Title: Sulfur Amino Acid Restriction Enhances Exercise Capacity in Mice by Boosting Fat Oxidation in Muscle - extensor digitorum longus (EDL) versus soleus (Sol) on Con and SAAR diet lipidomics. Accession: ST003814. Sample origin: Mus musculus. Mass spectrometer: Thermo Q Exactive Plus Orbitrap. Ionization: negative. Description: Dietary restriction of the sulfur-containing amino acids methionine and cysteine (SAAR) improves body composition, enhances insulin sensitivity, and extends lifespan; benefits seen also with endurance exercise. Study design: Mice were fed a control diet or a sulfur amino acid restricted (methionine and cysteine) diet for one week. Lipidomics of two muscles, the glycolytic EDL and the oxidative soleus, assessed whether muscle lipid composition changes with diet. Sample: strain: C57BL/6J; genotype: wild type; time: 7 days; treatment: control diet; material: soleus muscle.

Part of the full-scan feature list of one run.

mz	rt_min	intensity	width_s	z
802.640	13.83	1.0e5	8	-
767.688	13.83	9.4e4	17	-
755.652	13.83	9.4e4	6	-
867.400	13.83	8.3e4	8	-
804.619	13.83	8.3e4	15	-
689.965	13.83	6.5e4	25	-
793.587	13.83	6.1e4	7	-
225.113	13.83	5.6e4	42	-
662.327	13.85	1.4e5	10	-
758.958	13.85	1.1e5	17	-
742.983	13.85	1.1e5	14	-
771.626	13.85	1.0e5	10	-
956.847	13.85	9.9e4	13	-
772.626	13.85	9.7e4	13	-
726.671	13.85	8.0e4	38	-
822.565	13.85	7.8e4	8	-
209.155	13.85	7.7e4	42	-
871.678	13.85	7.1e4	8	-
327.233	13.85	6.5e4	8	-
845.663	13.85	6.5e4	7	-
826.561	13.87	1.7e5	10	1
831.646	13.87	1.6e5	10	-
680.630	13.87	8.7e4	13	-
787.306	13.87	8.7e4	21	-
761.305	13.87	6.6e4	20	-
924.534	13.90	1.4e5	17	-
229.969	13.90	9.6e4	24	-
736.214	13.90	7.3e4	8	-
643.554	13.90	6.9e4	13	-
691.961	13.90	6.2e4	7	-
295.228	13.90	5.9e4	36	-
270.216	13.90	5.1e4	49	-
789.525	13.92	1.9e5	8	-
803.615	13.92	1.7e5	17	-
872.581	13.92	1.0e5	10	-
980.582	13.92	9.8e4	11	1
223.134	13.92	9.3e4	85	-
277.144	13.92	7.4e4	20	-
285.171	13.92	7.1e4	11	-
359.171	13.92	6.6e4	66	-
403.197	13.92	6.4e4	29	-
255.087	13.92	5.8e4	64	-
331.140	13.92	5.5e4	52	-
445.207	13.92	5.1e4	10	-
375.166	13.92	4.9e4	14	-
659.550	13.94	1.8e5	18	-
740.589	13.94	1.4e5	21	-
671.585	13.94	1.4e5	20	1
686.570	13.94	1.2e5	50	1
731.609	13.94	1.0e5	10	-
874.533	13.94	9.9e4	4	-
295.155	13.94	9.1e4	8	-
417.213	13.94	8.3e4	67	-
220.147	13.94	8.1e4	97	-
273.098	13.94	7.9e4	74	-
389.182	13.94	7.4e4	11	-
201.077	13.94	7.2e4	20	-
670.574	13.94	7.1e4	7	-
465.431	13.94	6.7e4	29	-
285.134	13.94	6.5e4	25	-
279.161	13.94	6.0e4	10	-
343.213	13.94	6.0e4	13	-
769.646	13.94	5.6e4	14	-
287.150	13.94	5.3e4	24	-
297.170	13.94	5.3e4	8	-
309.102	13.97	1.9e5	11	-
733.566	13.97	1.8e5	35	1
729.648	13.97	1.8e5	11	1
489.375	13.97	1.6e5	10	-
207.139	13.97	9.8e4	35	-
734.939	13.97	9.2e4	31	-
898.535	13.97	9.1e4	10	-
229.108	13.97	9.0e4	36	-
241.145	13.97	8.8e4	62	-
315.181	13.97	8.7e4	17	-
231.087	13.97	8.6e4	62	-
808.387	13.97	8.4e4	14	-
255.124	13.97	7.9e4	34	-
213.186	13.97	7.7e4	145	-
311.223	13.97	7.3e4	21	-
950.554	13.97	7.3e4	10	-
665.610	13.97	6.9e4	7	-
811.588	13.97	6.8e4	45	-
703.021	13.97	6.5e4	57	-
301.129	13.97	6.3e4	15	-
341.161	13.97	5.9e4	21	-
217.108	13.97	5.8e4	36	-
313.129	13.97	5.8e4	29	-
371.171	13.97	5.6e4	24	-
649.614	13.97	5.5e4	10	-
313.217	13.97	5.2e4	20	-
427.306	13.97	4.9e4	14	-
377.085	13.99	1.6e5	43	-
742.997	13.99	9.8e4	24	-
243.160	13.99	9.7e4	42	-
224.028	13.99	9.5e4	10	-
761.942	13.99	9.5e4	11	-
736.228	13.99	9.3e4	8	-
998.766	13.99	9.3e4	29	-
345.156	13.99	9.0e4	13	-
387.202	13.99	8.7e4	53	-
734.957	13.99	8.7e4	20	-
948.549	13.99	8.6e4	8	-
313.079	13.99	8.2e4	8	-
357.155	13.99	7.4e4	15	-
877.583	13.99	6.5e4	18	-
271.155	13.99	6.2e4	24	-
213.113	13.99	5.9e4	50	-
401.218	13.99	5.5e4	15	-
519.280	13.99	5.2e4	13	-
325.201	13.99	4.8e4	8	-
327.254	13.99	4.4e4	13	-
820.550	14.01	1.3e5	27	1
858.596	14.01	1.2e5	36	-
357.192	14.01	8.4e4	74	-
201.113	14.01	7.1e4	64	-
977.795	14.01	7.1e4	22	-
965.851	14.01	6.7e4	8	-
254.221	14.01	6.7e4	31	-
461.239	14.01	6.3e4	39	-
213.077	14.01	6.0e4	11	-
225.025	14.01	5.9e4	6	-
475.255	14.01	5.8e4	8	-
283.155	14.01	5.6e4	17	-
851.656	14.04	1.7e5	15	1
788.660	14.04	1.5e5	29	-
893.563	14.04	1.4e5	11	-
761.819	14.04	1.4e5	8	-
439.379	14.04	1.1e5	22	-
662.970	14.04	8.2e4	28	-
900.546	14.04	8.1e4	14	-
761.592	14.04	8.1e4	20	-
431.228	14.04	8.0e4	46	-
259.155	14.04	7.7e4	22	-
523.331	14.04	7.7e4	108	-
982.772	14.04	6.9e4	20	-
837.638	14.04	6.3e4	66	-
298.247	14.04	6.0e4	17	-
253.144	14.04	5.7e4	41	-
745.286	14.04	4.8e4	25	-
828.574	14.06	7.8e4	13	-
415.233	14.06	7.2e4	15	-
211.097	14.06	6.9e4	17	-
331.176	14.06	6.4e4	24	-
301.166	14.06	6.3e4	17	-
404.104	14.06	6.3e4	24	-
765.569	14.08	1.5e5	11	1
686.310	14.08	1.4e5	11	-
515.410	14.08	8.8e4	10	-
936.471	14.08	8.7e4	6	-
327.145	14.08	7.5e4	22	-
204.904	14.08	7.3e4	27	-
501.416	14.08	7.2e4	7	-
277.181	14.08	6.3e4	15	-
887.618	14.08	4.9e4	15	-
796.510	14.11	1.4e5	10	1
732.499	14.11	1.1e5	8	1
685.257	14.11	1.1e5	11	-
658.239	14.11	1.0e5	8	-
860.483	14.11	1.0e5	8	-
684.600	14.11	9.7e4	7	-
902.468	14.11	8.8e4	8	-
676.279	14.11	8.7e4	7	-
640.304	14.11	7.7e4	8	-
870.569	14.11	7.3e4	8	-
888.621	14.11	7.1e4	11	-
343.140	14.11	6.0e4	17	-
902.509	14.11	5.4e4	8	-
759.960	14.11	5.0e4	14	-
669.494	14.11	4.6e4	10	-
682.285	14.13	1.4e5	13	-
312.291	14.13	1.1e5	14	-
703.300	14.13	1.1e5	8	-
744.500	14.13	7.3e4	11	-
516.288	14.13	7.1e4	6	-
776.580	14.13	6.6e4	15	-
682.335	14.15	1.7e5	10	-
269.103	14.15	4.8e4	15	-
852.520	14.18	1.5e5	13	1
819.648	14.18	8.6e4	29	-
397.369	14.18	8.2e4	22	-
802.604	14.18	6.2e4	7	-
806.610	14.18	5.8e4	14	-
850.535	14.20	1.7e5	10	-
718.539	14.20	1.7e5	7	-
612.522	14.20	5.5e4	6	-
789.236	14.22	1.4e5	8	-
567.511	14.22	1.0e5	11	-
523.310	14.22	6.4e4	10	-
670.574	14.22	6.2e4	8	-
928.483	14.22	6.2e4	7	-
968.884	14.22	5.7e4	17	-
339.290	14.22	4.3e4	11	-
621.582	14.25	1.7e5	13	1
851.519	14.25	1.4e5	8	-
710.649	14.25	6.7e4	24	-
773.638	14.25	6.5e4	25	-
767.688	14.25	5.1e4	10	-
993.788	14.25	5.0e4	14	-
960.596	14.27	1.8e5	11	1
873.501	14.27	1.5e5	11	1
672.498	14.27	1.4e5	8	-
822.526	14.27	1.4e5	10	-
851.555	14.27	1.3e5	7	-
906.540	14.27	8.5e4	8	-
967.763	14.27	5.7e4	10	-
984.878	14.27	5.5e4	15	-
201.077	14.27	4.4e4	6	-
847.529	14.29	1.3e5	10	-
854.547	14.29	1.1e5	7	-
844.551	14.29	1.1e5	10	-
780.248	14.29	8.2e4	7	-
928.523	14.29	7.1e4	18	-
661.615	14.29	6.7e4	10	-
311.150	14.29	5.9e4	59	-
259.082	14.29	4.9e4	17	-
421.330	14.32	1.1e5	7	-
758.513	14.32	7.8e4	10	-
956.847	14.32	7.4e4	28	-
834.567	14.32	7.3e4	7	-
273.063	14.32	5.6e4	34	-
684.607	14.32	5.5e4	15	-
783.562	14.32	5.5e4	11	-
453.169	14.32	5.1e4	21	-
906.584	14.34	9.1e4	7	-
590.286	14.34	6.3e4	7	-
259.816	14.34	4.5e4	15	-
660.554	14.36	5.1e4	11	-
773.533	14.39	8.3e4	8	-
731.608	14.39	7.4e4	18	-
827.553	14.39	7.2e4	21	-
365.342	14.41	1.5e5	10	-
903.567	14.41	1.5e5	11	1
703.021	14.41	7.1e4	24	-
828.551	14.41	6.2e4	6	-
731.619	14.41	5.8e4	17	-
415.233	14.41	5.1e4	17	-
313.217	14.41	4.6e4	10	-
257.819	14.43	1.3e5	42	-
255.822	14.43	1.3e5	32	-
786.278	14.43	1.3e5	10	3
886.580	14.43	1.1e5	6	-
689.584	14.43	1.1e5	14	-
958.551	14.43	1.0e5	10	-
904.608	14.43	8.8e4	8	-
856.610	14.43	7.6e4	14	-
219.845	14.43	7.4e4	27	-
299.113	14.43	4.8e4	17	-
201.802	14.46	1.9e5	43	-
794.328	14.46	1.1e5	21	-
776.337	14.46	7.1e4	17	-
219.175	14.46	5.7e4	46	-
832.560	14.48	1.0e5	50	-
881.607	14.48	9.4e4	24	-
940.854	14.48	6.4e4	22	-
353.200	14.48	6.2e4	36	-
636.278	14.48	6.0e4	6	-
744.271	14.48	5.5e4	18	-
213.077	14.50	5.1e4	15	-
803.628	14.53	1.8e5	10	-
747.158	14.53	1.6e5	7	1
728.523	14.53	1.5e5	7	-
745.853	14.53	1.5e5	11	-
239.060	14.53	1.3e5	10	-
763.261	14.53	7.7e4	18	-
687.573	14.53	7.2e4	15	-
886.474	14.55	1.1e5	7	-
992.522	14.55	9.9e4	7	-
835.505	14.55	8.1e4	6	-
718.921	14.55	8.0e4	7	-
265.947	14.55	7.5e4	42	-
423.222	14.55	7.3e4	17	-
800.317	14.55	7.1e4	24	-
401.130	14.55	6.0e4	22	-
283.415	14.55	5.8e4	15	-
313.078	14.55	5.7e4	8	-
270.216	14.55	4.8e4	18	-
381.230	14.55	4.5e4	7	-
942.566	14.57	1.8e5	8	1
704.299	14.57	9.9e4	10	-
886.515	14.57	9.5e4	6	-
411.158	14.57	9.4e4	28	-
279.163	14.57	8.8e4	14	-
790.289	14.57	7.5e4	24	-
780.331	14.57	7.3e4	6	-
717.694	14.57	7.2e4	7	-
967.765	14.57	6.1e4	10	-
299.202	14.57	6.0e4	38	-
207.102	14.57	5.9e4	29	-
301.129	14.57	5.6e4	45	-
321.210	14.57	5.2e4	8	-
577.448	14.60	1.1e5	8	-
780.516	14.60	9.7e4	7	-
761.917	14.60	7.2e4	11	-
515.389	14.60	6.6e4	17	-
277.181	14.60	5.8e4	27	-
283.111	14.60	5.7e4	38	-
806.591	14.62	1.9e5	10	1
802.539	14.62	1.8e5	10	1
798.528	14.62	1.3e5	8	1
311.223	14.62	5.3e4	32	-
301.217	14.62	4.9e4	29	-
672.589	14.62	4.4e4	34	-
411.384	14.64	1.4e5	18	-
990.583	14.64	1.3e5	14	1
978.586	14.64	1.2e5	13	-
651.604	14.64	7.2e4	18	-
736.208	14.64	6.5e4	18	-
660.554	14.64	6.3e4	17	-
285.134	14.64	6.0e4	35	-
255.087	14.64	5.7e4	28	-
213.113	14.64	5.4e4	29	-
536.504	14.67	1.3e5	7	-
777.629	14.67	1.1e5	26	-
908.601	14.67	8.5e4	10	-
553.875	14.67	7.7e4	45	-
754.579	14.67	7.2e4	46	-
760.282	14.67	7.1e4	20	-
253.144	14.67	5.5e4	17	-
295.155	14.67	5.3e4	46	-
803.614	14.69	1.8e5	10	-
793.628	14.69	1.8e5	14	1
922.616	14.69	1.2e5	11	-
548.016	14.69	6.4e4	59	-
255.102	14.69	5.9e4	95	-
954.623	14.69	5.9e4	7	-
433.140	14.69	5.6e4	27	-
999.870	14.69	5.5e4	11	-
703.622	14.69	5.5e4	8	-
803.652	14.69	5.5e4	7	-
805.296	14.69	5.3e4	13	-
836.419	14.71	1.1e5	10	-
960.593	14.71	9.7e4	13	-
818.310	14.71	7.9e4	22	-
209.155	14.71	7.6e4	28	-
461.239	14.71	5.8e4	18	-
855.536	14.74	1.8e5	13	1
453.395	14.74	1.5e5	15	-
815.603	14.74	1.3e5	21	-
770.570	14.74	1.1e5	14	-
277.145	14.74	6.0e4	143	-
204.904	14.74	5.9e4	8	-
397.332	14.74	5.5e4	62	-
691.962	14.74	5.2e4	11	-
789.635	14.76	1.5e5	8	-
854.592	14.76	1.2e5	8	1
904.285	14.76	9.8e4	10	-
697.637	14.76	7.0e4	21	-
217.108	14.76	7.0e4	18	-
215.129	14.76	6.5e4	126	-
733.602	14.76	6.3e4	15	-
291.989	14.76	5.8e4	18	-
846.565	14.78	1.7e5	10	-
902.565	14.78	1.3e5	15	-
831.532	14.78	1.2e5	6	-
867.659	14.78	9.3e4	11	-
823.565	14.78	9.2e4	15	-
369.301	14.78	7.9e4	27	-
213.077	14.78	5.7e4	10	-
411.348	14.78	5.5e4	35	-
674.548	14.78	5.1e4	8	-
327.218	14.78	4.9e4	14	-
477.213	14.78	4.6e4	11	-
926.566	14.81	1.1e5	7	1
277.181	14.81	7.0e4	27	-
331.176	14.81	5.7e4	31	-
301.165	14.81	5.5e4	14	-
357.155	14.83	5.3e4	18	-
283.111	14.83	4.7e4	13	-
729.646	14.83	4.7e4	17	-
977.795	14.83	4.5e4	8	-
802.595	14.85	1.1e5	6	-
239.129	14.85	9.7e4	42	-
993.789	14.85	8.2e4	35	-
295.228	14.85	7.7e4	62	-
821.644	14.85	7.3e4	15	-
687.573	14.85	6.4e4	8	-
225.113	14.85	6.1e4	53	-
403.197	14.85	5.3e4	20	-
887.617	14.85	5.1e4	6	-
327.145	14.85	4.5e4	10	-
857.592	14.88	1.8e5	22	-
760.278	14.88	1.2e5	8	-
967.761	14.88	8.1e4	8	-
762.927	14.88	6.3e4	13	3
721.644	14.90	1.6e5	27	1
726.672	14.90	9.6e4	20	-
680.632	14.90	9.2e4	10	-
474.286	14.90	8.8e4	97	-
984.879	14.90	8.6e4	21	-
940.853	14.90	8.2e4	17	-
773.639	14.90	7.3e4	21	-
701.585	14.90	7.2e4	13	-
802.670	14.90	7.0e4	11	-
453.168	14.90	6.5e4	13	-
429.212	14.90	6.3e4	20	-
664.965	14.92	1.6e5	73	1
964.506	14.92	1.5e5	11	1
914.327	14.92	1.2e5	28	-
767.688	14.92	1.1e5	21	-
